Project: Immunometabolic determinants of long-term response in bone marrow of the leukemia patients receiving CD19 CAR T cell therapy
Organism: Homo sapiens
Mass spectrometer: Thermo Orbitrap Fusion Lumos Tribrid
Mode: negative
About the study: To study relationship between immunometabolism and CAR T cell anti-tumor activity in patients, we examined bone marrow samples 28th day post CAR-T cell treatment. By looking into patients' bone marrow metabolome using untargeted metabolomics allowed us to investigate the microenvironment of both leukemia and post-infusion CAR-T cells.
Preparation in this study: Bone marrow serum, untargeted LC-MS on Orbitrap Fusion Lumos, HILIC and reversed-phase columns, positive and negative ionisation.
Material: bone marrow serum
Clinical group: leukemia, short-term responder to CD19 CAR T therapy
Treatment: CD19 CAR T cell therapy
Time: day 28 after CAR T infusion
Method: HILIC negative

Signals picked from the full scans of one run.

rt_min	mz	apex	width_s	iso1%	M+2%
2.31	251.0958	1.2e5	15	-	-
2.31	277.1443	1.2e5	37	-	-
2.31	111.0312	1.1e5	16	-	-
2.31	227.0925	1.1e5	26	-	-
2.31	465.2862	1.0e5	16	-	-
2.31	243.1238	1.0e5	19	-	-
2.31	142.9821	9.4e4	16	-	-
2.31	379.2509	9.0e4	14	-	-
2.31	285.9789	8.8e4	17	-	-
2.31	211.1340	8.7e4	22	-	-
2.31	323.1866	8.4e4	4	-	-
2.31	245.1395	8.0e4	15	-	-
2.31	505.3138	7.4e4	10	-	-
2.32	582.3783	8.6e5	60	33	-
2.32	580.3626	6.9e5	34	32	-
2.32	94.9807	6.6e5	58	-	-
2.32	179.0382	3.8e5	60	-	-
2.32	115.0150	3.4e5	9	-	-
2.32	99.0087	2.5e5	21	-	-
2.32	602.3475	2.4e5	25	-	-
2.32	96.9600	2.3e5	17	-	-
2.32	72.9930	1.5e5	29	-	-
2.32	310.1745	1.5e5	21	-	-
2.32	185.0126	1.2e5	13	-	-
2.32	279.6144	1.1e5	11	-	-
2.32	97.0659	9.4e4	22	-	-
2.32	224.0783	9.2e4	9	-	-
2.32	195.1391	8.5e4	41	-	-
2.32	195.0663	8.1e4	20	-	-
2.32	279.1606	8.1e4	16	-	-
2.32	138.0560	7.4e4	20	-	-
2.33	220.1469	4.5e5	22	-	-
2.33	253.1445	2.8e5	16	-	-
2.33	349.2022	2.2e5	16	-	-
2.33	445.1145	1.7e5	8	-	-
2.33	215.0925	1.2e5	21	-	-
2.33	255.1966	1.1e5	17	-	-
2.33	227.1653	1.1e5	22	-	-
2.33	327.2179	1.0e5	17	-	-
2.33	213.1132	1.0e5	17	-	-
2.33	130.0662	9.3e4	5	-	-
2.33	298.2471	8.9e4	13	-	-
2.33	189.0769	8.8e4	7	-	-
2.33	249.1861	8.6e4	30	-	-
2.33	209.1546	7.9e4	20	-	-
2.33	152.0115	7.8e4	6	-	-
2.33	241.1082	7.6e4	22	-	-
2.33	248.5817	7.4e4	7	-	-
2.33	509.3448	7.3e4	49	-	-
2.34	163.0765	8.4e5	14	14	-
2.34	216.0778	8.3e5	23	-	-
2.34	312.2546	3.0e5	8	22	-
2.34	327.1804	2.4e5	21	-	-
2.34	256.9609	1.8e5	8	-	-
2.34	187.0976	1.6e5	21	-	-
2.34	311.2957	1.6e5	14	-	-
2.34	118.9327	1.4e5	49	-	-
2.34	351.1638	1.3e5	22	-	-
2.34	100.9259	1.2e5	56	-	-
2.34	329.1258	1.0e5	8	-	-
2.34	337.2366	8.6e4	15	-	-
2.34	200.1292	8.4e4	14	-	-
2.34	139.0150	8.0e4	6	-	-
2.35	172.0880	9.2e5	26	11	-
2.35	309.1710	8.6e5	19	-	-
2.35	148.0404	8.2e5	59	-	-
2.35	229.1445	5.7e5	12	14	-
2.35	196.9943	3.9e5	12	-	-
2.35	313.1646	3.0e5	31	-	-
2.35	204.0876	2.9e5	11	-	-
2.35	310.2389	2.3e5	9	-	-
2.35	86.0247	2.3e5	16	-	-
2.35	201.1132	2.1e5	32	-	-
2.35	186.1136	1.6e5	23	-	-
2.35	166.0388	1.4e5	10	-	-
2.35	154.0371	1.3e5	16	-	-
2.35	269.0820	1.3e5	15	-	-
2.35	461.3124	1.1e5	13	-	-
2.35	284.0832	1.0e5	54	-	-
2.35	116.0353	1.0e5	17	-	-
2.35	245.1031	9.2e4	11	-	-
2.35	192.1156	8.5e4	19	-	-
2.35	178.0509	8.1e4	7	-	-
2.35	297.2799	8.0e4	13	-	-
2.35	447.3122	7.3e4	23	-	-
2.36	248.0801	2.4e5	20	-	-
2.36	331.1301	1.3e5	33	-	-
2.36	71.0502	1.3e5	15	-	-
2.36	104.0099	9.9e4	30	-	-
2.36	264.9670	9.7e4	9	-	-
2.37	172.9579	8.3e5	12	-	-
2.37	232.9247	3.8e5	12	-	-
2.37	300.1354	2.0e5	16	-	-
2.37	319.2311	9.8e4	50	-	-
2.37	176.0717	9.6e4	14	-	-
2.37	218.0458	8.7e4	42	-	-
2.37	187.0613	8.2e4	5	-	-
2.37	223.0824	8.2e4	10	-	-
2.38	154.9477	5.3e5	20	-	-
2.38	351.2184	1.3e5	13	-	-
2.38	76.9700	1.1e5	26	-	-
2.38	173.9575	9.2e4	11	-	-
2.38	257.2394	8.3e4	10	-	-
2.38	346.0000	7.6e4	13	-	-
2.39	80.9211	3.0e5	13	-	-
2.39	78.9231	2.6e5	13	-	-
2.39	146.0459	1.7e5	14	-	-
2.39	217.0812	1.3e5	22	-	-
2.39	233.0570	1.1e5	17	-	-
2.39	225.0697	7.5e5	32	26	-
2.39	158.9499	4.7e5	5	-	-
2.39	243.9921	3.5e5	15	-	-
2.39	127.0400	2.6e5	15	-	-
2.39	472.2297	9.9e4	18	-	-
2.39	260.0564	9.5e4	38	-	-
2.39	163.0612	9.4e4	12	-	-
2.39	221.0308	9.0e4	12	-	-
2.40	232.0593	8.3e5	32	21	-
2.40	202.0510	7.7e5	33	-	-
2.40	133.9679	9.0e4	10	-	-
2.40	415.1152	8.5e4	13	-	-
2.41	80.9152	1.2e6	18	-	-
2.41	190.9653	2.9e5	13	-	-
2.41	265.0633	2.6e5	16	-	-
2.41	288.0027	1.7e5	134	-	-
2.41	244.9679	1.3e5	10	-	-
2.41	164.0023	1.3e5	19	-	-
2.41	246.9658	1.2e5	9	-	-
2.41	226.0676	9.0e4	29	-	-
2.42	299.0750	8.4e4	5	-	-
2.42	505.3138	7.6e4	26	-	-
2.43	221.0667	6.9e5	13	10	-
2.43	112.0153	3.4e5	9	-	-
2.44	469.2269	6.4e5	17	29	-
2.44	165.0193	4.1e5	14	-	-
2.44	225.1132	2.2e5	11	-	-
2.44	142.9441	8.0e4	10	-	-
2.45	284.2232	2.8e5	20	24	-
2.45	504.3101	2.5e5	53	-	-
2.45	329.1971	1.7e5	29	-	-
2.45	253.1348	1.1e5	9	-	-
2.46	149.0819	1.5e5	15	-	-
2.47	227.0673	1.2e6	16	9	-
2.47	375.6050	1.5e5	16	46	-
2.47	132.9002	8.0e4	9	-	-
2.48	373.1022	3.0e5	20	34	-
2.48	195.1026	2.5e5	33	-	-
2.48	238.8766	1.5e5	11	-	-
2.48	261.0746	8.9e4	14	-	-
2.48	244.9853	8.8e4	9	-	-
2.49	158.9501	6.9e5	8	15	-
2.49	115.9445	3.5e5	16	-	-
2.49	287.0886	2.4e5	18	-	-
2.49	293.0879	2.3e5	13	-	-
2.49	389.1609	1.8e5	26	-	-
2.49	240.8745	1.7e5	8	-	-
2.49	301.6831	8.8e4	18	-	-
2.50	242.9696	2.6e5	10	-	-
2.50	197.0432	2.3e5	7	-	-
2.50	243.9649	1.1e5	14	-	-
2.50	372.1181	8.9e4	19	-	-
2.51	179.8443	9.2e5	16	16	97
2.51	375.1001	3.0e5	21	-	-
2.51	377.6030	9.4e4	13	-	-
2.51	225.9720	8.9e4	12	-	-
2.51	226.7610	7.9e4	25	-	-
2.52	176.8497	4.1e5	16	-	-
2.52	240.9717	2.3e5	10	-	-
2.52	220.7668	1.7e5	27	-	-
2.52	241.9670	1.3e5	13	-	-
2.52	216.9480	1.0e5	7	-	-
2.52	160.9220	7.6e4	13	-	-
2.55	306.9936	8.8e5	11	10	96
2.55	209.0679	5.1e5	16	-	-
2.55	309.8974	3.9e5	14	12	-
2.55	307.8995	3.5e5	14	-	-
2.55	449.1313	2.5e5	7	26	-
2.55	576.2502	2.4e5	11	26	-
2.55	182.8404	2.3e5	16	-	-
2.55	245.7635	1.4e5	12	-	-
2.55	276.9941	1.3e5	14	-	-
2.55	257.9698	1.1e5	15	-	-
2.55	604.2817	9.3e4	10	-	-
2.55	283.9993	9.1e4	7	-	-
2.55	303.6812	9.0e4	17	-	-
2.56	182.8249	5.6e5	9	-	-
2.56	222.7649	4.3e5	24	-	-
2.56	184.8229	3.1e5	8	-	-
2.56	180.8272	3.1e5	8	-	-
2.56	224.7628	3.0e5	27	-	-
2.56	243.7655	2.5e5	11	-	-
2.56	102.0097	2.2e5	5	-	-
2.56	93.0094	1.8e5	5	-	-
2.56	278.9921	1.2e5	13	-	-
2.56	218.9461	9.7e4	7	-	-
2.56	319.0047	9.0e4	13	-	-
2.57	160.8430	3.7e5	9	-	-
2.57	158.8451	2.0e5	9	-	-
2.58	169.8496	4.0e5	28	-	-
2.58	162.8410	1.9e5	9	-	-
2.58	177.8696	1.5e5	9	-	-
2.58	171.8477	1.3e5	28	-	-
2.58	179.8675	9.2e4	7	-	-
2.59	175.8716	1.0e5	7	-	-
2.59	598.2525	8.7e4	11	-	-
2.61	258.9645	1.4e6	17	7	-
2.61	241.7677	1.2e5	11	-	-
2.61	321.0028	1.0e5	13	-	-
2.61	602.2851	8.5e4	8	-	-
2.62	256.9666	1.4e6	16	-	-
2.62	574.2522	2.3e5	11	30	-
2.62	270.9459	1.7e5	14	-	-
2.64	216.8538	9.7e4	12	-	-
2.64	273.9755	4.5e5	15	-	-
2.64	272.9438	2.0e5	14	-	-
2.64	80.9242	7.4e4	14	-	-
2.65	271.9776	4.3e5	16	-	-
2.65	167.8515	2.7e5	29	-	-
2.65	125.0607	1.4e5	12	-	-
2.65	125.0244	1.3e5	12	-	-
2.67	261.0074	8.6e5	17	12	5
2.67	375.1451	2.7e5	19	-	-
2.68	137.0356	1.4e5	14	-	-
2.68	178.2962	8.3e4	13	-	-
2.69	239.0785	1.4e5	11	-	-
2.70	241.1446	2.5e5	25	-	-
2.71	290.9687	7.7e4	10	-	-
2.73	80.9651	1.8e5	61	-	-
2.73	211.0472	1.2e5	12	-	-
2.73	178.8153	7.7e4	10	-	-
2.74	355.0720	2.1e5	18	-	-
2.74	263.9498	1.2e5	10	-	-
2.74	194.9969	9.1e4	19	-	-
2.75	213.0171	8.2e5	17	-	-
2.75	255.0474	9.1e4	17	-	-
2.76	215.0141	3.0e5	17	-	-
2.76	164.0434	2.4e5	16	-	-
2.76	137.0949	2.1e5	19	-	-
2.76	228.0281	1.6e5	16	-	-
2.77	195.0874	1.5e5	13	-	-
2.78	163.0401	1.5e5	19	-	-
2.78	139.0037	1.0e5	18	-	-
2.80	237.0616	3.4e5	32	-	-
2.80	178.0438	9.6e4	25	-	-
2.80	325.2022	7.9e4	34	-	-
2.80	203.1288	7.8e4	18	-	-
2.81	119.0349	4.6e5	157	-	-
2.81	309.1193	2.3e5	25	-	-
2.81	135.0662	2.1e5	13	-	-
2.81	180.0302	2.0e5	32	-	-
2.81	166.0146	1.3e5	61	-	-
2.81	132.9964	1.2e5	16	-	-
2.82	198.0714	1.0e5	28	-	-
2.82	97.0043	8.9e4	15	-	-
2.83	349.2022	6.1e5	13	24	-
2.83	117.0193	4.5e5	31	-	-
2.83	71.0138	3.7e5	47	-	-
2.83	171.0564	3.5e5	66	-	-
2.83	201.1132	2.6e5	16	-	-
2.83	236.1055	1.2e6	76	14	-
2.83	140.0101	3.0e5	14	-	-
2.83	471.2427	1.3e5	20	-	-
2.83	285.9789	1.2e5	25	-	-
2.83	461.3125	8.5e4	23	-	-
2.84	177.0405	1.3e6	33	-	-
2.84	197.0680	1.2e6	35	-	-
2.84	87.0451	1.2e6	24	-	-
2.84	149.0455	9.8e5	33	-	-
2.84	201.9575	5.8e5	144	-	-
2.84	112.0153	3.4e5	76	-	-
2.84	151.9482	2.7e5	59	-	-
2.84	299.9943	1.2e5	17	-	-
2.84	346.0000	1.0e5	31	-	-
2.84	145.0505	7.5e4	6	-	-
2.85	85.0295	9.2e5	38	-	-
2.85	99.0451	2.5e5	21	-	-
2.85	118.9923	8.4e4	92	-	-
2.85	131.0380	7.9e4	26	-	-
2.86	146.0247	2.4e5	53	-	-
2.90	159.0662	1.3e5	43	-	-
2.91	114.0277	2.0e5	37	-	-
2.92	169.0506	8.1e4	21	-	-
2.94	245.1395	7.3e4	45	-	-
2.96	223.0284	2.8e5	88	-	-
2.96	239.1289	1.5e5	78	-	-
2.98	90.0277	1.3e5	122	-	-
2.99	235.1214	3.1e5	64	-	-
3.06	227.9732	2.4e5	90	-	-
3.07	306.0443	1.1e5	28	-	-
3.07	155.0714	9.7e4	36	-	-
3.08	151.0401	5.1e5	69	-	-
3.08	292.1918	1.1e5	69	-	-
3.08	300.0306	8.6e4	35	-	-
3.11	147.9465	1.7e5	74	-	-
3.11	119.0501	1.1e5	23	-	-
3.12	165.0557	1.3e6	26	10	-
3.12	140.0465	7.4e4	14	-	-
3.13	147.0452	9.9e4	20	-	-
3.15	85.0659	8.9e4	23	-	-
3.25	154.0986	1.5e5	73	-	-
3.26	352.2131	2.3e5	75	-	-
3.26	308.0854	1.0e5	14	-	-
3.26	89.0269	9.4e4	6	-	-
3.26	742.5405	7.4e4	16	-	-
3.27	415.1151	1.5e5	22	27	-
3.28	195.1390	7.5e4	79	-	-
3.33	178.2967	1.3e5	4	-	-
3.33	310.1146	7.6e4	49	-	-
3.35	149.0244	2.9e5	65	-	-
3.35	365.1971	1.0e5	19	-	-
3.35	255.1967	8.9e4	81	-	-
3.35	149.9447	8.1e4	72	-	-
3.36	245.9837	3.5e5	76	12	-
3.36	151.0707	8.2e4	92	-	-
3.36	102.0278	7.3e4	47	-	-
3.38	207.0874	7.0e5	17	10	-
3.39	145.0506	9.1e4	43	-	-
3.41	101.0244	1.4e6	46	-	-
3.41	257.0779	1.3e6	17	-	-
3.41	138.0560	2.3e5	18	-	-
3.41	341.9661	1.9e5	72	-	-
3.41	243.0641	1.5e5	12	-	-
3.41	791.5650	8.3e4	15	-	-
3.41	288.0185	7.9e4	68	-	-
3.42	317.0992	7.8e4	17	-	-
3.44	227.1289	1.5e5	45	-	-
3.44	112.0404	9.1e4	20	-	-
3.44	215.1288	8.2e4	38	-	-
3.44	125.8999	7.8e4	46	-	-
3.45	258.0813	1.8e5	16	-	-
3.45	790.5612	1.7e5	12	-	-
3.45	287.0033	1.2e5	89	-	-
3.45	498.2901	1.0e5	43	-	-
3.45	320.0737	8.8e4	9	-	-
3.45	290.1762	7.5e4	84	-	-
3.45	154.0371	7.3e4	63	-	-
3.46	281.0892	1.8e5	11	-	-
3.46	293.0546	1.4e5	9	-	-
3.46	142.9986	1.2e5	24	-	-
3.46	375.1414	8.8e4	9	-	-
3.47	305.0127	9.2e4	19	-	-
3.49	173.0091	1.3e5	19	-	-
3.51	226.9964	2.8e5	20	-	-
3.51	254.0153	1.5e5	19	-	-
3.51	284.0833	9.6e4	78	-	-
3.51	309.0828	8.6e4	21	-	-
3.51	132.8678	8.2e4	35	-	-
3.52	123.9020	1.7e5	73	-	-
3.52	173.0819	9.3e4	60	-	-
3.52	228.9934	8.8e4	20	-	-
3.53	179.0382	2.2e5	41	-	-
3.54	158.9450	2.1e5	84	-	-
3.54	103.9567	9.7e4	74	-	-
3.55	159.0299	8.5e4	38	-	-
3.56	99.0088	3.6e5	26	-	-
3.57	178.2971	9.8e4	3	-	-
3.59	258.9918	5.9e5	29	-	-
3.60	347.9967	1.6e5	28	-	-
3.61	407.2806	9.8e5	22	29	-
3.62	267.0865	5.2e5	16	-	-
3.62	135.0663	2.3e5	16	-	-
3.62	341.1104	1.3e5	16	-	-
3.63	267.0809	3.1e5	16	-	-
3.63	267.0953	1.6e5	15	-	-
3.64	160.9356	4.9e5	30	-	-
3.64	158.9468	1.2e5	52	-	-
3.65	160.0404	1.4e5	70	-	-
3.66	349.0767	4.6e5	16	14	-
3.66	535.1548	9.8e4	13	-	-
3.66	194.9059	9.1e4	21	-	-
3.66	393.0668	8.2e4	12	-	-
3.67	124.0403	2.0e5	31	-	-
3.67	289.0554	9.2e4	12	-	-
3.67	366.9989	8.0e4	11	-	-
3.68	134.8946	4.6e5	27	-	-
3.68	135.0311	2.9e5	15	-	-
3.68	136.8917	1.3e5	27	-	-
3.68	407.1188	1.3e5	13	-	-
3.68	330.0693	1.2e5	11	-	-
3.68	352.0513	9.5e4	12	-	-
3.68	257.9473	8.2e4	29	-	-
3.68	738.5097	7.5e4	17	-	-
3.69	246.5766	5.8e5	29	-	-
3.69	331.9843	1.1e5	30	-	-
3.69	474.9646	1.1e5	77	-	-
3.69	137.0356	8.4e4	24	-	-
3.70	93.0346	1.7e5	25	-	-
3.71	134.0472	5.0e5	17	-	-
3.71	604.3625	7.5e4	41	-	-
3.75	579.3506	3.4e5	36	-	-
3.75	505.3135	1.2e5	23	-	-
3.75	290.9688	1.1e5	30	-	-
3.75	288.0186	7.7e4	17	-	-
3.76	281.1242	1.3e5	19	-	-
3.76	199.0378	1.1e5	17	-	-
3.76	127.0400	7.9e4	31	-	-
3.77	215.0142	2.0e5	34	-	-
3.79	504.3100	3.2e5	34	-	-
3.79	581.3661	2.4e5	36	-	-
3.79	602.3476	2.3e5	38	31	-
